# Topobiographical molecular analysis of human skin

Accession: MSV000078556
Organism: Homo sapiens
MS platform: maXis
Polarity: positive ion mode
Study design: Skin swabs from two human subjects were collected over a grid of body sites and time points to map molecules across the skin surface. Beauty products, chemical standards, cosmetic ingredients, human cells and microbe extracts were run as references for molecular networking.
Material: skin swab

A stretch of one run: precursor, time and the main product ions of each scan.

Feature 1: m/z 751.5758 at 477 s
mz,intensity
115.110,8
117.090,8
173.153,9
174.156,5
231.196,15
233.173,6
234.177,8
291.241,5
328.260,6
543.364,5
592.675,6
743.056,6
749.535,8
751.573,100

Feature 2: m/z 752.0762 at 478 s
mz,intensity
115.110,21
117.089,7
173.153,31
175.131,8
231.194,6
311.221,6
604.118,5
743.552,7
744.059,7
749.533,15
750.409,9
750.497,7
750.552,6
752.072,100

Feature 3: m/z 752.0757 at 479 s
mz,intensity
115.112,6
117.089,14
173.155,21
174.154,7
175.131,5
231.194,11
233.171,7
427.300,4
429.286,6
529.275,4
743.056,11
749.498,4
750.255,6
752.074,100

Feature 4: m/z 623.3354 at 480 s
mz,intensity
121.067,7
135.040,9
161.093,11
162.097,11
247.053,9
260.172,7
296.168,7
319.195,7
329.944,7
415.259,8
427.340,10
541.236,9
621.483,9
623.329,100

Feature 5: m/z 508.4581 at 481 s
mz,intensity
161.130,5
177.113,8
211.169,7
221.133,7
265.251,6
283.169,12
313.308,6
427.337,100
428.340,44
463.341,6
463.399,28
464.472,6
465.395,6
508.454,65

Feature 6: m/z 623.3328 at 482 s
mz,intensity
107.086,6
117.088,4
133.097,4
135.041,8
136.045,7
161.097,9
248.940,6
323.296,4
343.331,5
371.274,5
397.336,5
399.214,5
621.430,5
623.332,100

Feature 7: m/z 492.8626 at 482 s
mz,intensity
115.110,36
173.151,46
185.134,17
214.155,26
241.211,17
243.176,19
481.869,62
482.372,74
482.872,21
484.346,94
484.846,69
490.382,23
490.885,19
492.860,100

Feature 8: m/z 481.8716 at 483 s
mz,intensity
115.109,20
173.151,28
177.090,12
231.196,37
233.172,18
269.720,24
291.214,14
298.738,17
463.398,100
464.402,35
465.411,18
479.227,13
479.341,11
481.869,26

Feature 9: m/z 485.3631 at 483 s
mz,intensity
117.089,53
173.153,100
174.157,41
175.129,35
214.151,66
231.192,59
233.174,49
243.175,41
272.196,43
290.241,35
299.233,41
405.357,42
482.368,38
483.364,41

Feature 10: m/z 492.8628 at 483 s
mz,intensity
115.110,25
117.089,12
173.153,40
231.194,14
243.175,23
481.869,52
482.370,30
482.875,16
484.346,66
484.850,38
485.347,16
490.382,21
490.884,19
492.859,100

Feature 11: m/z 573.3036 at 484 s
mz,intensity
131.000,7
142.941,12
151.110,7
313.263,7
405.281,11
407.304,8
437.296,6
449.377,10
453.356,10
469.346,7
494.436,29
495.445,7
527.993,9
573.304,100

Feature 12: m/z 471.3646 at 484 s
mz,intensity
115.075,11
117.092,12
173.149,14
174.147,10
175.131,45
177.128,8
188.124,9
217.198,9
233.174,14
286.283,8
291.211,11
425.285,9
450.229,11
471.364,100

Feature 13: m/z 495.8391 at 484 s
mz,intensity
115.111,16
173.152,31
214.156,25
233.170,15
272.199,22
301.719,15
302.217,18
484.346,54
484.850,39
485.348,23
492.862,100
493.362,70
493.865,19
495.841,92

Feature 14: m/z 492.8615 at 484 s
mz,intensity
115.111,30
173.153,49
214.154,23
231.194,15
243.173,20
272.194,13
481.869,55
482.371,48
482.872,19
484.347,65
484.848,26
485.348,13
490.384,20
492.861,100

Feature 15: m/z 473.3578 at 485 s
mz,intensity
115.075,9
115.113,20
116.116,9
117.090,43
173.151,62
174.153,8
175.132,38
231.191,11
233.173,41
291.214,28
309.226,15
349.258,16
423.369,10
471.364,100

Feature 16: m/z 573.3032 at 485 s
mz,intensity
98.062,5
105.067,4
142.937,8
221.086,5
320.183,4
328.209,4
367.343,6
435.311,5
453.357,7
494.441,32
495.443,16
496.447,7
538.478,5
573.302,100

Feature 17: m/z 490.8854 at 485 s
mz,intensity
115.110,27
173.153,31
214.154,16
231.194,21
233.174,12
269.720,18
270.221,13
481.869,100
482.371,47
482.873,16
484.347,71
484.849,37
485.349,13
490.884,23

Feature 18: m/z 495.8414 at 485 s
mz,intensity
115.109,21
173.152,41
185.133,11
214.153,27
231.196,18
243.175,27
272.195,13
484.347,71
484.849,37
485.348,33
492.859,100
493.361,72
493.867,25
495.838,63

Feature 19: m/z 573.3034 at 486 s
mz,intensity
107.005,6
136.117,4
142.937,4
143.110,4
283.175,6
309.267,4
453.353,4
469.346,4
493.418,4
494.440,20
495.443,4
556.441,4
571.401,7
573.302,100

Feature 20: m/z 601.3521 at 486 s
mz,intensity
107.048,4
125.058,4
135.043,100
136.044,11
146.072,3
161.059,7
269.115,10
270.120,7
454.758,3
598.452,4

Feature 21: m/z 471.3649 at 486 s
mz,intensity
115.112,23
117.091,59
175.130,48
176.138,15
177.109,8
182.038,8
210.156,9
233.173,10
234.175,8
261.222,9
291.211,13
299.142,8
468.386,8
471.365,100

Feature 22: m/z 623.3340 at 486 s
mz,intensity
102.063,6
113.108,6
125.059,6
135.043,30
177.107,6
208.968,6
241.077,6
248.916,6
311.296,16
327.187,6
354.958,7
608.573,10
621.401,8
623.331,100

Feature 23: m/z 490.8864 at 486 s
mz,intensity
115.111,29
173.152,54
214.153,24
231.195,29
243.176,21
269.719,15
272.196,12
298.741,12
481.867,100
482.370,82
482.877,13
484.347,84
484.849,39
490.885,18

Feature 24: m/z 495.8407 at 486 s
mz,intensity
115.110,20
173.151,37
185.134,18
214.152,31
231.195,16
243.173,17
484.347,68
484.849,63
485.347,25
485.850,21
492.860,71
493.361,100
493.859,39
495.839,67

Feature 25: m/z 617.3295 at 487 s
mz,intensity
141.117,6
142.939,5
177.109,4
240.085,5
265.101,4
405.289,5
441.305,4
493.396,4
497.383,10
498.384,7
537.376,8
538.464,4
539.476,4
617.328,100

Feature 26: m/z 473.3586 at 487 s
mz,intensity
115.111,17
117.089,20
137.093,9
145.124,10
173.152,64
175.132,41
233.176,43
291.213,23
349.255,12
367.271,11
369.209,10
425.308,10
441.369,13
471.364,100

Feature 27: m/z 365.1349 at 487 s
mz,intensity
133.102,4
163.143,4
303.896,4
365.134,100

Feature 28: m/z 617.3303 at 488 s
mz,intensity
107.008,3
142.938,4
237.074,3
239.090,3
321.200,2
361.263,2
494.432,4
497.380,10
498.385,3
513.376,3
514.378,3
538.468,10
539.467,3
617.331,100

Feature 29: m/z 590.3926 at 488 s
mz,intensity
133.081,12
227.164,7
235.171,6
273.181,6
327.086,6
339.331,6
374.254,7
493.408,82
494.414,30
495.411,7
510.433,100
511.438,41
512.447,10
515.385,27

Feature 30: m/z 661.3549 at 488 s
mz,intensity
173.157,7
193.039,7
205.154,6
239.087,16
283.106,8
309.124,8
360.190,7
371.240,6
507.390,8
541.406,21
542.403,10
557.405,7
659.469,7
661.358,100

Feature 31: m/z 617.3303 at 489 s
mz,intensity
142.936,6
195.063,2
327.198,3
405.294,2
497.382,6
513.370,3
537.371,3
537.423,2
538.369,2
538.464,13
539.466,4
572.387,2
614.441,2
617.328,100

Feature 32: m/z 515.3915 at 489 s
mz,intensity
143.015,16
167.079,8
210.990,10
211.090,9
231.118,9
263.247,9
297.212,20
301.302,9
377.198,12
477.459,8
495.410,8
497.391,11
513.357,15
515.390,100

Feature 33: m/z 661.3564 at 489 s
mz,intensity
142.934,7
184.886,4
193.125,5
239.084,6
287.143,6
337.279,4
497.374,4
539.467,4
541.406,18
542.409,9
582.496,4
657.961,4
659.465,8
661.355,100

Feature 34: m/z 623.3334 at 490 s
mz,intensity
107.084,5
117.091,10
195.150,5
195.806,5
212.127,5
227.928,7
281.255,5
289.260,5
300.223,5
572.404,5
574.898,9
577.368,5
596.947,5
623.333,100

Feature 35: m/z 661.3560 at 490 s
mz,intensity
141.112,3
142.937,7
195.059,3
239.083,5
265.100,4
309.128,2
371.229,3
541.406,23
542.407,10
557.400,4
582.498,4
653.954,3
659.468,10
661.356,100

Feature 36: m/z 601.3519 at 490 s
mz,intensity
135.045,34
161.057,10
173.063,9
189.054,27
215.106,43
216.109,13
241.084,9
256.109,39
295.096,60
296.096,10
322.150,8
471.213,100
472.221,36
552.895,10

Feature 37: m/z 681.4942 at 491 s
mz,intensity
133.081,20
365.138,40
559.413,39
581.454,14
582.496,14
598.488,37
599.495,25
603.446,87
604.446,26
662.453,16
678.334,13
679.341,15
679.458,21
681.492,100

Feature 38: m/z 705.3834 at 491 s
mz,intensity
142.936,3
239.084,4
250.219,3
287.143,3
309.130,3
365.133,5
582.499,3
585.433,29
586.436,6
587.444,5
601.428,3
603.437,3
605.452,4
705.384,100

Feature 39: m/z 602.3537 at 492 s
mz,intensity
135.043,21
151.115,8
161.092,16
215.104,30
240.112,8
243.156,8
256.108,28
295.092,15
296.101,13
471.215,100
472.219,37
473.226,14
489.842,8
552.882,11

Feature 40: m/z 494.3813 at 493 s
mz,intensity
125.057,9
131.082,8
135.089,12
149.115,8
185.137,8
198.102,10
227.173,9
271.193,9
297.226,9
351.092,9
399.354,9
449.381,9
479.338,9
494.380,100

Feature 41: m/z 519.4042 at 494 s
mz,intensity
115.110,11
117.091,10
173.152,12
231.193,14
270.220,10
298.734,12
311.292,29
327.760,17
510.891,100
511.393,38
511.895,18
513.367,24
513.870,10
519.402,50

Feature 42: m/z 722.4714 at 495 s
mz,intensity
133.086,8
173.110,6
241.117,6
598.483,6
625.482,14
626.518,13
627.512,15
628.518,8
642.398,6
642.513,100
643.513,38
644.523,12
645.516,6
647.466,29

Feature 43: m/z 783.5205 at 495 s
mz,intensity
93.067,8
121.098,9
277.096,11
467.223,8
665.869,8
686.541,97
687.544,36
688.549,18
691.494,100
692.500,10
707.471,9
722.035,8
780.551,11
781.545,9

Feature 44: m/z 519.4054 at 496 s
mz,intensity
115.111,18
173.152,36
214.155,10
231.194,14
243.173,12
269.719,13
298.738,15
327.760,10
510.891,100
511.392,61
511.893,28
513.368,37
513.870,18
519.404,57

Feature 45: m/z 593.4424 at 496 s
mz,intensity
105.069,6
133.085,15
144.077,8
148.119,6
201.164,6
378.295,6
386.370,8
568.289,6
584.930,22
585.431,12
585.932,10
590.384,9
591.386,7
593.440,100

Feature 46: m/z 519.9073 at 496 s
mz,intensity
115.111,14
117.090,10
173.152,40
214.154,8
231.193,25
269.718,17
272.195,8
298.738,12
510.892,100
511.394,62
511.894,24
513.369,32
513.866,17
519.906,40

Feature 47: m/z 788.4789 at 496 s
mz,intensity
187.141,4
227.206,5
227.239,4
277.255,4
301.188,5
450.748,4
625.424,5
673.485,22
691.494,100
692.500,40
693.502,7
694.495,8
707.472,12
786.592,11

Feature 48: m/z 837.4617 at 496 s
mz,intensity
151.039,3
464.325,3
673.479,4
705.377,14
717.514,26
718.516,18
720.522,4
735.519,4
736.528,6
737.522,5
738.537,3
749.419,4
751.399,4
837.462,100

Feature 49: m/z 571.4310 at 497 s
mz,intensity
105.065,8
133.083,13
141.114,9
178.119,8
206.138,10
254.238,8
398.246,8
539.496,8
562.914,28
563.418,13
566.395,10
568.465,8
569.594,12
571.428,100

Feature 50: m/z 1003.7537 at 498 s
mz,intensity
115.110,23
173.152,100
174.155,42
175.135,11
231.193,66
232.197,13
233.176,15
233.205,10
289.238,32
292.207,11
347.280,14
348.277,12
907.675,14
1003.750,19

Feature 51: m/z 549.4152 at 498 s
mz,intensity
102.064,7
131.068,8
135.119,9
333.192,9
377.213,7
540.903,44
541.402,10
541.899,16
542.405,10
543.374,7
543.872,7
547.397,9
547.432,13
549.416,100

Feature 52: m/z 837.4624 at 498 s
mz,intensity
111.081,4
142.941,4
311.197,4
449.326,4
482.992,5
705.387,4
717.510,27
718.517,10
719.520,4
735.528,5
736.525,12
737.530,15
738.529,4
837.460,100

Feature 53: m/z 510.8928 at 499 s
mz,intensity
115.111,46
117.090,30
173.152,72
175.132,16
214.154,21
231.196,36
232.192,20
233.172,23
243.175,25
269.719,28
272.195,16
289.235,19
405.321,17
510.890,100

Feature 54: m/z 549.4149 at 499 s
mz,intensity
133.084,13
175.149,8
254.143,8
271.229,8
356.786,9
421.240,9
537.494,11
539.502,12
540.898,51
541.399,39
543.881,11
544.371,10
544.912,10
549.418,100

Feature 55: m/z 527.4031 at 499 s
mz,intensity
133.086,19
134.088,6
518.885,29
519.391,19
519.887,11
520.398,5
521.361,15
521.868,9
523.847,6
524.359,62
524.861,79
525.365,26
525.863,8
527.401,100

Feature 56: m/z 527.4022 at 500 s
mz,intensity
133.084,8
221.138,8
237.154,6
518.888,86
519.389,34
519.891,10
520.388,7
521.364,41
521.864,19
524.361,94
524.860,71
525.361,38
525.861,15
527.403,100

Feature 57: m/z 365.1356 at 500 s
mz,intensity
241.200,4
243.098,4
299.854,4
323.168,4
333.402,4
365.133,100

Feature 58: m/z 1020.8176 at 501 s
mz,intensity
115.109,25
116.114,22
173.151,100
217.175,23
233.177,22
319.046,21
347.273,67
463.354,29
496.305,26
599.431,22
1003.742,26
1004.736,32
1017.667,23
1018.760,95

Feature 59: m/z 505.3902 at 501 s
mz,intensity
117.092,8
173.153,7
175.132,8
177.111,7
235.204,7
399.815,9
496.873,76
497.376,24
497.881,10
498.366,10
499.350,18
499.852,14
500.360,7
505.387,100

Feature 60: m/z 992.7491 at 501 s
mz,intensity
91.102,10
184.884,8
299.187,8
344.005,8
369.786,15
398.254,8
449.208,8
455.238,13
491.339,8
525.403,9
704.501,8
971.671,8
989.536,7
992.739,100

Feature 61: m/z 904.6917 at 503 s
mz,intensity
133.083,5
177.109,5
193.023,3
195.108,3
215.164,3
353.226,3
429.342,3
567.001,3
887.680,9
888.665,3
897.312,3
900.716,3
902.663,3
904.695,100

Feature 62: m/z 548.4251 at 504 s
mz,intensity
115.111,11
173.150,16
174.156,13
231.192,16
269.718,12
272.695,12
298.738,12
539.502,10
539.911,96
540.414,42
540.912,21
542.393,28
542.896,12
548.424,100

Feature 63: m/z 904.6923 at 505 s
mz,intensity
105.065,5
107.973,4
113.100,6
133.085,12
141.109,5
254.188,4
301.064,4
334.754,5
451.267,4
530.341,4
680.540,4
887.656,11
888.710,4
904.693,100

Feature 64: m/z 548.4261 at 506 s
mz,intensity
115.110,12
117.091,9
173.153,20
231.193,9
233.174,7
269.716,9
289.236,7
301.712,9
539.912,75
540.412,49
540.915,17
542.390,19
542.889,7
548.425,100

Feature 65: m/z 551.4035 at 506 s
mz,intensity
173.151,43
231.194,14
272.202,13
298.736,13
539.912,60
540.413,59
540.918,34
542.390,28
542.889,25
543.395,19
548.426,62
548.925,78
549.429,36
551.403,100

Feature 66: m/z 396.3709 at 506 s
mz,intensity
105.070,13
131.083,17
133.104,13
144.092,12
145.101,27
157.099,19
159.116,42
201.160,17
241.194,20
247.238,13
255.208,20
393.298,29
394.300,35
396.366,100

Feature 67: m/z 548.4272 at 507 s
mz,intensity
115.111,10
117.091,9
173.153,26
231.194,11
233.173,7
269.719,10
298.740,8
327.760,6
539.912,72
540.414,49
540.915,17
542.388,23
542.893,9
548.425,100

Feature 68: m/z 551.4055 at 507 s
mz,intensity
115.111,16
173.153,39
231.194,14
269.718,15
539.913,54
540.415,61
540.915,39
541.414,14
542.389,43
542.891,15
548.424,72
548.926,100
549.429,35
551.405,91

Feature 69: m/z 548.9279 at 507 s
mz,intensity
115.111,12
117.090,13
173.152,36
231.194,17
233.175,9
269.718,16
298.738,14
327.759,10
539.910,100
540.413,69
540.914,22
542.388,30
542.892,16
548.927,82

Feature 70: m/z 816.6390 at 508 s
mz,intensity
133.087,6
171.133,4
221.138,3
242.920,3
270.218,3
283.259,3
284.277,3
429.240,4
503.301,4
548.331,3
618.605,4
799.610,9
800.627,9
816.640,100

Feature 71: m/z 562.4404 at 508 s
mz,intensity
173.150,19
209.156,10
309.215,15
344.895,9
554.421,11
554.932,10
558.890,15
559.370,10
559.391,23
559.854,18
559.864,13
559.896,21
560.367,15
562.440,100

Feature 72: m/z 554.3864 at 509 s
mz,intensity
115.109,10
173.152,15
214.153,18
231.195,11
243.175,11
301.217,9
542.387,14
542.889,21
543.392,20
550.904,58
551.403,100
551.905,70
552.407,23
554.383,34

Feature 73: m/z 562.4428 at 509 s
mz,intensity
123.119,8
280.688,8
309.190,9
520.334,10
551.372,15
553.934,18
554.430,10
558.893,12
559.394,38
559.887,22
560.358,13
560.437,9
560.852,14
562.440,100

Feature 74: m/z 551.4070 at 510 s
mz,intensity
115.111,13
173.153,30
231.194,14
243.175,9
269.718,9
539.912,34
540.414,42
540.915,18
542.388,34
542.892,21
548.424,55
548.927,64
549.428,28
551.405,100

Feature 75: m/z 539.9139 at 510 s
mz,intensity
115.111,40
117.090,22
173.153,65
175.132,13
185.135,11
214.154,17
231.195,36
233.173,18
243.175,16
269.719,25
289.235,12
298.738,15
347.278,13
539.912,100

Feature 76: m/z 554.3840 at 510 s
mz,intensity
173.153,14
214.152,6
231.194,8
243.174,11
272.696,7
301.217,7
542.392,18
542.892,25
543.391,17
550.901,62
551.405,100
551.906,48
552.408,21
554.382,41

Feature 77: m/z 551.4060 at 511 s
mz,intensity
115.110,14
173.152,31
231.194,15
243.174,9
539.911,37
540.414,44
540.917,20
542.390,31
542.891,21
543.391,10
548.425,52
548.927,57
549.428,23
551.405,100

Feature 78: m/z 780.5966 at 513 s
mz,intensity
115.110,18
117.091,9
145.122,9
173.152,15
231.191,8
337.100,7
364.795,9
365.133,9
470.335,8
497.262,7
695.994,7
772.083,7
778.665,8
780.588,100

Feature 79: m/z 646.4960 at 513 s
mz,intensity
141.110,14
222.136,8
243.171,8
261.109,8
279.181,8
283.192,8
302.694,9
358.217,8
513.364,11
571.840,8
642.545,14
643.480,9
643.559,16
646.492,100

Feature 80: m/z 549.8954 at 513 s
mz,intensity
115.111,35
173.152,43
214.156,16
231.194,22
269.718,14
327.763,20
539.910,100
540.411,72
540.913,30
542.391,37
542.890,38
547.416,27
547.915,20
549.894,34

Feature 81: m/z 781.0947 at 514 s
mz,intensity
101.094,8
115.075,6
115.113,16
117.091,7
118.095,9
173.153,13
176.134,7
231.194,11
338.106,10
554.421,10
772.081,6
772.579,11
779.540,6
781.091,100

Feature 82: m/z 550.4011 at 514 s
mz,intensity
115.111,19
117.090,13
173.153,26
175.128,15
231.193,13
539.912,77
540.413,56
540.917,30
542.390,39
542.890,36
543.395,24
547.409,18
548.425,100
550.397,32

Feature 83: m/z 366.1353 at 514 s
mz,intensity
86.993,13
165.162,12
224.216,12
242.242,13
243.087,13
252.858,13
366.138,100

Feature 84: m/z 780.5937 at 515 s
mz,intensity
115.111,22
117.094,6
133.079,7
157.125,8
159.130,7
173.152,40
175.133,10
247.053,7
499.265,10
545.372,7
607.436,7
693.985,9
778.525,8
780.592,100

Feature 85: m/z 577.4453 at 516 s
mz,intensity
115.111,11
173.153,9
231.194,15
406.842,7
415.810,7
416.824,8
560.441,9
568.935,42
569.433,20
569.937,14
570.434,11
571.415,10
575.407,18
577.446,100

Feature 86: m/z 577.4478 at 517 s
mz,intensity
115.112,4
173.152,10
231.193,8
233.170,5
269.720,8
289.236,6
301.212,6
568.934,48
569.432,21
569.933,9
570.440,5
571.405,7
571.911,4
577.446,100

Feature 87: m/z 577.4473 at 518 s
mz,intensity
115.109,4
173.152,11
231.194,4
233.173,3
269.719,3
270.222,3
298.739,4
568.932,36
569.434,19
569.936,8
570.436,3
571.410,7
571.915,5
577.445,100

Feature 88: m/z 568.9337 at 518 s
mz,intensity
115.110,47
173.152,61
174.155,14
175.131,20
231.193,15
233.174,26
243.176,17
250.200,13
269.716,27
298.738,43
327.760,26
328.264,12
405.314,11
568.932,100

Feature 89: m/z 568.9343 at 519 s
mz,intensity
115.110,23
117.090,19
173.153,64
174.154,7
214.153,15
231.195,22
233.174,10
241.199,9
269.716,29
298.737,15
327.761,15
347.275,9
356.782,7
568.932,100

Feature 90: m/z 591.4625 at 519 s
mz,intensity
115.109,9
117.093,9
289.233,9
338.101,7
571.918,7
572.510,7
579.403,9
582.954,23
583.453,16
587.908,8
588.404,22
588.914,13
589.390,18
591.460,100

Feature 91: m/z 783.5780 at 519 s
mz,intensity
115.111,14
117.089,8
173.153,21
174.156,5
231.196,11
233.172,5
311.215,6
371.246,4
772.083,5
772.582,5
780.592,78
781.094,100
781.597,65
783.571,66
